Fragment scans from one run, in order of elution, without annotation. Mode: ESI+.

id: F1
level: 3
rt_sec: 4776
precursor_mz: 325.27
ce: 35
ms2:
  94.987: 119
  123.129: 67
  129.068: 59
  137.005: 59
  142.951: 57
  149.083: 62
  160.889: 39
  164.863: 69
  169.049: 87
  170.970: 81
  172.944: 22
  182.910: 57
  184.908: 75
  197.057: 83
  199.065: 37
  205.370: 28
  209.196: 35
  211.180: 40
  213.248: 53
  223.178: 38
  225.090: 147
  227.155: 25
  229.155: 115
  237.325: 45
  247.286: 615
  251.341: 80
  254.831: 57
  257.311: 36
  269.066: 54
  279.446: 43
  283.451: 40
  289.474: 50
  307.302: 999
  309.320: 21
  318.576: 32

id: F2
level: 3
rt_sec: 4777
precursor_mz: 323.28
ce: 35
ms2:
  106.853: 87
  108.986: 252
  135.186: 96
  142.971: 77
  145.048: 206
  148.843: 162
  168.940: 207
  171.099: 347
  174.920: 250
  189.026: 87
  193.247: 141
  197.275: 317
  205.180: 354
  209.040: 59
  217.434: 123
  235.143: 412
  237.115: 234
  239.060: 95
  245.530: 788
  247.245: 168
  259.349: 86
  279.084: 105
  285.299: 490
  287.353: 999
  295.253: 401
  298.816: 98
  303.117: 115
  305.303: 781
  306.880: 360

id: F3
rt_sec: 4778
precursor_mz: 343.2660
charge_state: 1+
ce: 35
ms2:
  307.234: 30
  324.657: 105
  325.285: 999

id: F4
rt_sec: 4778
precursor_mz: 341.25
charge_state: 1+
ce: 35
ms2:
  135.085: 34
  174.967: 34
  259.175: 24
  305.279: 71
  323.330: 999

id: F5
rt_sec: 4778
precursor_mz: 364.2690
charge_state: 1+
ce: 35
ms2:
  107.053: 105
  109.102: 76
  113.117: 131
  134.910: 75
  137.179: 65
  141.070: 158
  159.188: 198
  167.161: 72
  169.116: 442
  178.989: 200
  187.164: 58
  189.043: 88
  195.039: 60
  200.215: 232
  203.160: 65
  223.828: 33
  224.972: 56
  242.116: 100
  243.161: 56
  259.296: 123
  261.933: 92
  301.114: 95
  302.003: 39
  305.171: 394
  315.306: 204
  320.202: 88
  323.140: 94
  328.768: 538
  332.890: 116
  343.271: 80
  345.810: 999
  347.311: 542

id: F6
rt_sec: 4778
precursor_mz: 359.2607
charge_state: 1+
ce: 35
ms2:
  164.929: 27
  208.998: 23
  247.290: 25
  251.265: 80
  265.221: 84
  267.237: 35
  313.310: 21
  323.175: 72
  326.278: 161
  327.291: 25
  331.691: 21
  341.229: 999
  344.196: 236
  345.241: 28

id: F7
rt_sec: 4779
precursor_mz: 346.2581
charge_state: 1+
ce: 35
ms2:
  140.863: 123
  153.182: 38
  154.823: 54
  156.959: 150
  171.163: 40
  174.083: 34
  175.159: 119
  189.203: 56
  190.953: 100
  199.123: 60
  211.088: 65
  220.892: 77
  222.822: 44
  230.005: 41
  235.231: 82
  237.265: 72
  241.062: 101
  244.981: 55
  249.156: 230
  253.191: 111
  255.175: 89
  256.731: 125
  275.152: 342
  279.305: 405
  282.768: 39
  293.324: 83
  297.148: 256
  303.299: 28
  310.031: 82
  310.818: 283
  315.224: 242
  318.185: 71
  327.217: 126
  328.187: 999
  329.124: 266
  329.741: 63

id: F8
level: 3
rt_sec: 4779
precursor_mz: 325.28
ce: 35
ms2:
  95.008: 34
  109.050: 56
  128.857: 31
  130.653: 29
  135.106: 23
  142.935: 22
  146.944: 35
  155.119: 84
  157.086: 23
  165.064: 27
  169.061: 30
  171.059: 38
  172.517: 20
  182.934: 81
  185.023: 35
  187.136: 29
  197.080: 48
  208.975: 36
  210.914: 69
  219.226: 27
  223.155: 43
  225.112: 82
  247.239: 431
  279.310: 66
  281.089: 42
  283.459: 38
  289.266: 45
  297.126: 21
  307.332: 999

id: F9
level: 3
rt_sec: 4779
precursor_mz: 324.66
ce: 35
ms2:
  108.931: 100
  129.061: 169
  135.136: 101
  154.958: 58
  159.085: 81
  169.240: 130
  171.246: 24
  195.357: 59
  197.512: 38
  199.114: 86
  205.115: 38
  207.213: 29
  209.001: 36
  211.241: 33
  225.060: 54
  245.509: 26
  247.246: 532
  249.425: 90
  269.773: 22
  279.257: 198
  289.409: 73
  297.443: 84
  307.234: 999

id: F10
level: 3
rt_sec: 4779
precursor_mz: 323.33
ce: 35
ms2:
  109.151: 62
  134.790: 113
  137.101: 84
  143.046: 90
  149.069: 87
  150.937: 53
  153.355: 54
  159.103: 64
  163.311: 140
  169.020: 241
  171.034: 176
  173.023: 77
  175.283: 42
  177.249: 73
  179.186: 109
  183.085: 325
  185.281: 44
  197.283: 119
  199.061: 101
  205.343: 44
  209.094: 148
  217.124: 55
  225.165: 56
  239.104: 95
  245.336: 467
  247.291: 332
  251.086: 45
  253.213: 191
  263.234: 110
  265.354: 149
  277.038: 90
  281.130: 168
  287.331: 129
  295.292: 58
  301.202: 52
  305.260: 999

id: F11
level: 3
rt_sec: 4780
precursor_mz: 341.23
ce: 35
ms2:
  82.210: 181
  135.320: 145
  158.929: 311
  172.785: 116
  247.142: 159
  251.383: 250
  321.293: 313
  323.448: 999

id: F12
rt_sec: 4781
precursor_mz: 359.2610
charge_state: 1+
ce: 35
ms2:
  144.148: 22
  233.179: 42
  247.166: 33
  251.206: 167
  278.231: 44
  315.363: 28
  323.354: 49
  326.174: 158
  327.209: 47
  331.091: 21
  341.326: 999
  343.262: 43
  344.272: 258

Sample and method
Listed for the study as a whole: food metagenome, blank sample
MS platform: LTQ-FT (Thermo Fisher Scientific)
Sample: organism: food metagenome; food: Lactic acid bacteria beverages
Title: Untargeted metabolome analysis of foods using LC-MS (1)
